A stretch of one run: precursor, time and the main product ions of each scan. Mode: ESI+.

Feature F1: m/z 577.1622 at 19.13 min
401.345 100
556.553 100
559.568 96
188.866 89
221.834 81
534.178 75
506.022 69
481.053 64
565.741 63
533.115 61
251.209 60
177.049 58
352.959 57
488.980 56
380.959 55
309.116 54
471.329 53
489.327 51
340.959 50
553.993 49
427.330 48
536.899 46

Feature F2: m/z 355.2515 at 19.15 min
337.359 100
214.053 89
348.960 69
263.148 65
333.716 60
233.084 58
282.834 57
328.381 46
327.272 43
133.092 39
338.961 36
338.365 35
283.182 35
311.084 34
308.209 31
144.053 31
217.113 30
203.241 29
170.052 28
243.084 28
286.022 27
148.022 26

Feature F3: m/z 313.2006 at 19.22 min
228.960 100
171.209 100
123.059 96
285.109 89
304.938 79
103.102 76
173.084 69
296.272 66
145.132 61
133.178 59
151.084 57
225.209 54
306.241 51
293.953 49
277.147 49
237.268 46
240.272 45
179.084 41
304.678 40
286.337 39
201.991 36
149.022 36

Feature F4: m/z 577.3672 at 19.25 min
250.973 100
339.252 95
534.149 92
541.147 91
533.354 91
283.163 88
327.160 87
383.216 85
547.346 85
337.085 75
526.928 68
489.235 58
214.970 58
518.969 57
523.453 53
507.616 50
293.209 48
233.084 48
313.210 46
471.243 45
514.522 44
265.053 44

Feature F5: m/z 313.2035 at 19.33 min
257.169 100
295.248 62
293.949 61
295.776 53
295.053 42
292.178 38
291.147 38
137.180 36
283.992 32
275.741 29
248.991 29
242.990 26
265.053 25
297.215 24
288.741 24
221.118 23
308.211 23
117.116 22
251.803 21
310.117 19
109.021 18
196.149 17

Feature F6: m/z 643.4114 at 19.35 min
624.522 100
622.143 42
625.742 41
450.222 33
623.565 30
303.084 25
599.180 24
540.366 22
631.273 21
619.023 21
620.497 19
547.334 19
467.244 17
487.112 14
388.741 14
640.432 13
632.836 13
600.120 12
595.482 12
393.272 11
453.053 11
598.491 11

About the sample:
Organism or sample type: Fungi
Acquired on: amaZon X
Preparation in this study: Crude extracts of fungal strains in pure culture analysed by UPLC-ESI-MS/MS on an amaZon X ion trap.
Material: crude extract of pure fungal culture
Method: UPLC-ESI-MS/MS, amaZon X
Setting: root endosphere isolate
Title: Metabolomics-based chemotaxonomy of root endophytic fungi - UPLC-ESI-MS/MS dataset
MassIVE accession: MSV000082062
